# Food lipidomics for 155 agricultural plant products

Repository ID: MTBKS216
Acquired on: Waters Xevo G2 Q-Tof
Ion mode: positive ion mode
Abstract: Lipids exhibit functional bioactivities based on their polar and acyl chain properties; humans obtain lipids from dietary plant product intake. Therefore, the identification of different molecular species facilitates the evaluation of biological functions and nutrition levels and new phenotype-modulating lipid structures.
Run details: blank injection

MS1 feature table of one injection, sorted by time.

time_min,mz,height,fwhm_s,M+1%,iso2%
7.55,767.678,3.5e2,3,-,-
7.55,413.264,2.3e2,5,-,-
7.56,199.170,3.4e2,4,-,-
7.56,712.493,2.4e2,1,-,-
7.56,139.054,1.2e2,1,-,-
7.56,413.257,1.7e2,1,-,-
7.56,152.078,1.6e2,2,-,-
7.57,198.163,2.4e2,3,-,-
7.58,241.204,3.5e2,2,-,-
7.58,130.051,2.3e2,3,-,-
7.58,688.492,1.8e2,3,-,-
7.58,327.078,1.4e2,4,-,-
7.58,153.127,2.7e2,2,-,-
7.58,279.095,2.1e2,3,-,-
7.58,129.103,3.8e2,2,-,-
7.59,156.109,2.4e2,2,-,-
7.59,142.939,1.2e2,7,-,-
7.60,177.057,1.6e2,3,-,-
7.60,504.333,2.0e2,3,-,-
7.60,414.266,2.0e2,2,-,-
7.60,413.270,1.8e2,3,-,-
7.61,690.500,2.7e2,4,-,-
7.61,280.160,2.0e2,3,-,-
7.61,691.518,1.7e2,2,-,-
7.61,111.092,1.7e2,4,-,-
7.62,338.338,5.2e2,3,-,-
7.62,156.141,1.8e2,3,-,-
7.63,155.077,1.7e2,2,-,-
7.63,450.355,1.4e2,1,-,-
7.64,792.711,3.9e2,1,-,-
7.64,169.134,2.5e2,2,-,-
7.64,198.156,1.9e2,3,-,-
7.64,237.112,1.2e2,3,-,-
7.64,754.695,3.9e2,4,-,-
7.64,209.080,3.0e2,2,-,-
7.64,237.118,2.2e2,3,-,-
7.64,714.507,1.7e2,2,-,-
7.65,780.711,2.0e2,3,-,-
7.65,781.726,1.9e2,2,-,-
7.65,834.727,1.2e2,2,-,-
7.66,279.161,4.7e2,4,-,-
7.66,795.715,1.4e2,2,-,-
7.66,327.077,1.3e2,2,-,-
7.66,793.719,3.9e2,2,-,-
7.66,130.049,2.8e2,2,-,-
7.66,690.514,2.4e2,4,-,-
7.66,155.107,2.2e2,2,-,-
7.66,413.248,1.8e2,2,-,-
7.66,195.116,1.3e2,2,-,-
7.67,392.285,4.8e2,4,-,-
7.67,169.131,2.8e2,2,-,-
7.67,1057.279,1.5e2,4,-,-
7.67,419.313,1.3e2,3,-,-
7.68,1054.298,5.4e2,2,-,-
7.68,279.093,1.3e2,2,-,-
7.68,690.500,2.6e2,1,-,-
7.68,371.316,1.5e2,2,-,-
7.69,754.687,4.6e2,1,31,-
7.69,198.160,2.2e2,6,-,-
7.69,392.276,1.6e2,2,-,-
7.69,158.159,1.3e2,2,-,-
7.69,111.119,1.3e2,2,-,-
7.69,328.318,1.2e2,3,-,-
7.69,792.671,2.4e2,2,-,-
7.69,169.090,1.9e2,3,-,-
7.69,200.168,1.6e2,2,-,-
7.69,177.054,1.5e2,1,-,-
7.69,194.115,1.5e2,2,-,-
7.69,833.724,1.7e2,2,-,-
7.69,153.122,1.4e2,2,-,-
7.70,173.080,4.6e2,2,-,-
7.70,199.165,3.6e2,3,-,-
7.70,688.484,1.2e2,3,-,-
7.70,1054.288,5.3e2,2,-,-
7.70,504.335,3.5e2,1,-,-
7.71,781.683,3.1e2,1,-,-
7.71,171.155,2.6e2,2,-,-
7.71,1058.293,1.5e2,2,-,-
7.71,226.181,1.4e2,2,-,-
7.71,191.068,2.5e2,1,-,-
7.72,769.724,2.5e2,2,-,-
7.72,228.196,2.0e2,2,-,-
7.72,536.429,1.2e2,2,-,-
7.72,140.995,2.3e2,1,-,-
7.72,163.134,4.7e2,2,-,-
7.73,279.152,3.6e2,3,-,-
7.73,427.374,2.4e2,2,-,-
7.74,171.151,4.0e2,2,-,-
7.74,371.100,2.6e2,2,-,-
7.74,187.126,1.3e2,4,-,-
7.74,419.317,3.5e2,1,-,-
7.74,768.703,2.6e2,2,-,-
7.74,806.723,2.3e2,2,-,-
7.74,807.710,1.4e2,2,-,-
7.75,279.098,1.5e2,1,-,-
7.75,998.350,1.4e2,2,-,-
7.75,156.113,1.2e2,2,-,-
7.75,207.165,4.3e2,2,-,-
7.75,219.176,1.9e2,2,-,-
7.76,994.335,5.4e2,2,-,-
7.76,781.704,4.9e2,3,-,-
7.76,167.031,4.4e2,2,-,-
7.76,691.510,2.5e2,1,-,-
7.76,342.256,2.0e2,1,-,-
7.76,427.385,3.5e2,1,-,-
7.76,996.362,2.5e2,2,-,-
7.76,169.134,2.2e2,2,-,-
7.76,999.335,1.7e2,1,-,-
7.76,151.119,1.2e2,2,-,-
7.77,129.104,3.1e2,1,-,-
7.77,327.090,1.5e2,3,-,-
7.77,142.942,1.8e2,1,-,-
7.77,207.151,1.6e2,2,-,-
7.77,153.130,1.6e2,1,-,-
7.78,792.701,2.0e2,1,-,-
7.78,690.517,2.6e2,2,-,-
7.78,770.728,1.8e2,2,-,-
7.78,822.743,1.5e2,2,-,-
7.79,191.073,2.1e2,2,-,-
7.79,198.164,1.7e2,3,-,-
7.79,794.701,1.5e2,3,-,-
7.79,141.089,1.3e2,3,-,-
7.79,158.153,1.3e2,3,-,-
7.80,207.159,4.6e2,1,-,-
7.80,130.053,2.4e2,2,-,-
7.81,782.718,4.5e2,1,-,-
7.81,818.717,4.2e2,2,-,-
7.81,806.712,4.1e2,2,-,-
7.81,714.495,3.4e2,2,-,-
7.81,781.727,2.9e2,2,-,-
7.81,769.710,4.6e2,2,-,-
7.81,768.685,4.0e2,2,-,-
7.81,279.161,3.9e2,3,-,-
7.81,169.138,1.7e2,3,-,-
7.81,301.223,1.6e2,2,-,-
7.82,767.647,2.2e2,2,-,-
7.82,780.708,3.7e2,2,-,-
7.83,198.159,2.1e2,2,-,-
7.83,183.098,1.4e2,4,-,-
7.83,167.031,5.3e2,3,-,-
7.83,413.264,4.8e2,2,-,-
7.83,269.211,2.4e2,1,-,-
7.83,207.165,2.1e2,3,-,-
7.83,139.116,1.7e2,2,-,-
7.84,207.159,3.9e2,2,-,-
7.84,129.104,3.1e2,4,-,-
7.84,130.054,1.6e2,4,-,-
7.84,769.727,3.9e2,2,-,-
7.84,795.711,2.8e2,3,-,-
7.84,575.497,1.8e2,2,-,-
7.85,209.080,4.2e2,4,-,-
7.85,766.655,3.8e2,3,63,-
7.85,855.526,2.9e2,4,-,-
7.85,795.732,2.2e2,2,-,-
7.85,151.124,1.7e2,2,-,-
7.85,251.134,2.6e2,3,-,-
7.85,171.136,3.1e2,2,-,-
7.85,130.046,3.0e2,3,-,-
7.85,183.154,1.9e2,3,-,-
7.86,171.149,4.2e2,3,-,-
7.86,857.525,1.9e2,2,-,-
7.86,163.134,1.4e2,4,-,-
7.86,169.129,1.3e2,2,-,-
7.86,371.315,1.3e2,4,-,-
7.86,392.286,3.6e2,1,-,-
7.87,769.687,5.3e2,2,-,-
7.87,807.737,3.0e2,4,-,-
7.87,279.094,2.1e2,2,-,-
7.88,191.957,1.5e2,2,-,-
7.88,155.975,1.3e2,1,-,-
7.88,139.128,3.0e2,1,-,-
7.88,338.356,1.3e2,2,-,-
7.88,297.086,2.6e2,2,-,-
7.89,199.170,5.3e2,3,-,-
7.89,806.732,5.0e2,1,-,-
7.89,139.048,2.3e2,2,-,-
7.89,279.159,5.5e2,3,-,-
7.89,690.496,2.9e2,2,-,-
7.89,209.082,2.8e2,4,-,-
7.90,153.127,1.4e2,5,-,-
7.91,782.725,3.1e2,1,-,-
7.92,129.101,3.5e2,4,-,-
7.92,714.498,1.8e2,3,-,-
7.92,393.285,1.4e2,2,-,-
7.92,187.133,2.7e2,2,-,-
7.92,226.189,2.6e2,2,-,-
7.93,183.145,3.4e2,1,-,-
7.93,836.762,2.3e2,2,-,-
7.93,896.747,1.4e2,2,-,-
7.94,870.749,1.7e2,1,-,-
7.94,768.721,3.6e2,2,-,-
7.94,832.736,2.8e2,2,-,-
7.94,171.152,2.2e2,2,-,-
7.94,835.743,1.8e2,2,-,-
7.95,392.290,4.5e2,7,-,-
7.95,241.708,1.3e2,1,-,-
7.95,896.770,4.7e2,1,-,-
7.96,279.167,3.1e2,2,-,-
7.96,198.163,1.5e2,2,-,-
7.96,823.755,1.4e2,3,-,-
7.96,714.508,3.7e2,3,-,-
7.96,167.029,3.5e2,4,-,-
7.96,142.935,3.0e2,1,-,-
7.96,142.943,2.4e2,2,-,-
7.96,413.259,1.8e2,2,-,-
7.97,796.738,3.5e2,3,-,-
7.97,198.999,2.7e2,2,-,-
7.97,820.745,2.1e2,2,-,-
7.97,207.149,1.6e2,2,-,-
7.97,821.747,2.2e2,2,-,-
7.98,241.199,1.7e2,2,-,-
7.98,691.521,1.2e2,4,-,-
7.99,796.727,2.9e2,2,-,-
8.00,171.149,5.1e2,4,-,-
8.00,715.508,1.2e2,3,-,-
8.00,223.135,1.2e2,2,-,-
8.00,132.067,1.2e2,2,-,-
8.01,835.748,4.1e2,4,74,-
8.01,131.105,1.5e2,2,-,-
8.01,190.951,5.2e2,3,-,-
8.01,279.158,4.2e2,6,-,-
8.01,861.740,2.5e2,2,-,-
8.01,158.153,1.4e2,3,-,-
8.02,690.511,3.7e2,7,-,-
8.02,823.766,1.7e2,3,-,-
8.02,328.316,2.6e2,2,-,-
8.02,199.171,2.3e2,6,-,-
8.02,832.736,2.2e2,2,-,-
8.02,209.082,2.0e2,2,-,-
8.02,822.737,2.4e2,2,-,-
8.03,809.740,1.6e2,2,-,-
8.03,251.128,2.7e2,4,-,-
8.03,191.072,1.3e2,4,-,-
8.04,207.159,3.5e2,4,-,-
8.04,129.102,2.2e2,1,-,-
8.04,243.017,1.3e2,2,-,-
8.05,199.165,4.3e2,1,-,-
8.05,167.035,3.8e2,2,-,-
8.05,427.375,3.5e2,1,-,-
8.05,787.689,3.4e2,1,-,-
8.05,209.077,2.5e2,2,-,-
8.05,712.472,1.7e2,2,-,-
8.05,808.724,3.6e2,2,-,-
8.05,823.744,3.1e2,2,-,-
8.06,825.717,3.4e2,2,-,-
8.06,279.098,1.9e2,1,-,-
8.06,209.088,1.9e2,2,-,-
8.07,279.159,4.9e2,3,-,-
8.07,784.737,3.8e2,3,-,-
8.07,155.115,3.7e2,2,-,-
8.07,129.102,2.7e2,1,-,-
8.07,822.760,2.8e2,2,-,-
8.07,234.054,1.4e2,3,-,-
8.08,158.154,4.5e2,1,-,-
8.08,167.029,2.4e2,2,-,-
8.08,862.778,1.7e2,3,-,-
8.08,171.150,3.1e2,1,-,-
8.08,187.128,1.4e2,1,-,-
8.08,118.082,4.8e2,2,-,-
8.08,823.765,2.7e2,2,-,-
8.09,139.122,1.4e2,2,-,-
8.09,787.687,1.3e2,2,-,-
8.09,167.036,4.8e2,2,-,-
8.09,131.037,3.8e2,2,-,-
8.09,198.163,2.7e2,2,-,-
8.09,111.093,1.4e2,4,-,-
8.10,821.742,5.4e2,5,32,-
8.10,129.098,2.4e2,2,-,-
8.10,861.768,1.9e2,3,-,-
8.10,108.904,1.2e2,3,-,-
8.10,1069.351,4.0e2,4,-,-
8.11,796.737,4.9e2,2,-,-
8.11,251.127,2.0e2,2,-,-
8.11,199.169,4.8e2,2,-,-
8.11,207.159,2.9e2,4,-,-
8.11,209.079,2.6e2,4,-,-
8.11,191.069,1.7e2,4,-,-
8.12,1068.352,3.6e2,3,105,70
8.12,427.385,2.5e2,1,-,-
8.12,846.743,2.4e2,4,-,-
8.12,188.201,1.3e2,3,-,-
8.12,1071.367,4.0e2,1,-,-
8.12,849.781,2.5e2,3,-,-
8.12,1071.329,2.2e2,3,-,-
8.12,279.096,1.6e2,4,-,-
8.12,219.173,1.4e2,2,-,-
8.13,171.150,3.1e2,2,-,-
8.13,823.744,2.1e2,2,-,-
8.13,847.767,1.9e2,1,-,-
8.13,413.271,1.9e2,1,-,-
8.14,169.129,2.5e2,8,-,-
8.14,195.126,2.2e2,1,-,-
8.14,198.162,1.7e2,3,-,-
8.15,796.723,5.6e2,2,-,-
8.15,427.377,3.8e2,2,-,-
8.15,449.343,1.3e2,2,-,-
8.15,813.690,2.4e2,3,-,-
8.15,575.502,2.2e2,1,-,-
8.16,279.156,5.0e2,7,-,-
8.16,265.141,1.9e2,3,-,-
8.16,169.084,1.2e2,2,-,-
8.16,249.204,2.6e2,2,-,-
8.16,199.166,1.4e2,2,-,-
8.17,197.158,3.0e2,2,-,-
8.17,111.094,2.6e2,3,-,-
8.17,690.498,2.3e2,2,-,-
8.17,846.759,2.4e2,4,-,-
8.17,878.770,2.3e2,2,-,-
8.17,139.123,1.5e2,3,-,-
8.17,239.147,1.2e2,2,-,-
8.18,834.743,3.6e2,4,-,-
8.18,118.085,3.0e2,3,-,-
8.18,822.739,2.2e2,2,-,-
8.18,209.078,3.1e2,2,-,-
8.18,195.122,2.6e2,2,-,-
8.18,129.104,2.4e2,2,-,-
8.19,849.771,2.9e2,2,-,-
8.20,191.076,1.7e2,4,-,-
8.20,419.321,2.8e2,2,-,-
8.20,158.159,1.8e2,2,-,-
8.20,188.200,1.3e2,2,-,-
8.20,171.145,3.1e2,2,-,-
8.20,241.201,2.9e2,2,-,-
8.20,850.766,2.9e2,3,-,-
8.20,129.099,1.4e2,3,-,-
8.21,155.104,3.9e2,2,-,-
8.21,251.135,3.1e2,3,-,-
8.21,235.165,1.5e2,4,-,-
8.21,716.519,1.3e2,4,-,-
8.21,125.104,1.8e2,1,-,-
8.21,850.782,1.5e2,2,-,-
8.21,269.209,1.4e2,2,-,-
8.22,797.747,4.0e2,2,-,-
8.22,209.082,3.3e2,2,-,-
8.22,139.040,1.2e2,2,-,-
8.22,846.748,2.1e2,2,-,-
8.22,822.756,1.6e2,3,-,-
8.22,873.788,1.3e2,1,-,-
8.23,690.498,2.2e2,2,-,-
8.23,251.129,1.7e2,3,-,-
8.23,836.754,1.4e2,2,-,-
8.23,241.199,2.4e2,2,-,-
8.23,199.171,1.9e2,3,-,-
8.23,873.765,1.8e2,2,-,-
8.23,129.064,1.8e2,2,-,-
8.23,712.498,1.4e2,2,-,-
8.23,714.502,2.1e2,3,-,-
8.24,798.742,2.6e2,4,-,-
8.24,279.090,2.0e2,2,-,-
8.24,169.088,1.7e2,1,-,-
8.25,809.770,2.7e2,2,-,-
8.25,898.797,2.1e2,5,-,-
8.25,801.696,1.4e2,2,-,-
8.25,142.943,1.3e2,1,-,-
8.25,839.784,1.7e2,4,-,-
8.25,714.520,1.4e2,3,-,-
8.26,413.261,3.2e2,3,-,-
8.26,690.476,2.1e2,2,-,-
8.26,427.392,1.9e2,1,-,-
8.26,898.778,4.7e2,2,-,-
8.26,167.035,4.4e2,12,-,-
8.26,139.053,2.6e2,1,-,-
8.26,198.999,2.3e2,2,-,-
8.26,139.122,1.6e2,9,-,-
8.26,129.104,1.8e2,5,-,-
8.26,219.178,1.7e2,3,-,-
8.27,809.752,3.7e2,2,-,-
8.27,199.169,2.4e2,2,-,-
8.27,279.096,1.3e2,3,-,-
8.27,846.756,4.1e2,1,-,-
8.27,823.751,1.8e2,3,-,-
8.28,427.387,1.7e2,3,-,-
8.28,142.939,1.6e2,2,-,-
8.28,835.765,3.2e2,3,65,-
8.28,228.195,3.1e2,2,-,-
8.28,207.164,2.3e2,2,-,-
8.29,823.786,2.2e2,3,-,-
8.29,688.492,1.8e2,3,-,-
8.29,241.203,3.5e2,3,-,-
8.30,171.149,3.4e2,3,-,-
8.30,130.051,2.2e2,3,-,-
8.30,875.767,3.0e2,2,-,-
8.30,838.792,2.7e2,4,-,-
8.30,234.058,1.6e2,3,-,-
8.30,691.515,1.5e2,4,-,-
8.30,280.167,1.4e2,1,-,-
8.30,835.741,2.6e2,3,-,-
8.30,243.018,1.3e2,4,-,-
8.31,169.134,2.5e2,2,-,-
8.31,205.091,1.2e2,2,-,-
8.32,824.765,2.3e2,3,-,-
8.32,863.794,1.7e2,2,-,-
8.32,209.080,3.8e2,2,-,-
8.32,838.774,3.7e2,4,-,-
8.33,199.174,2.6e2,3,-,-
8.33,297.082,2.0e2,2,-,-
8.33,207.152,1.5e2,3,-,-
8.33,153.124,1.6e2,3,-,-
8.33,129.102,2.9e2,2,-,-
8.34,338.339,4.6e2,2,-,-
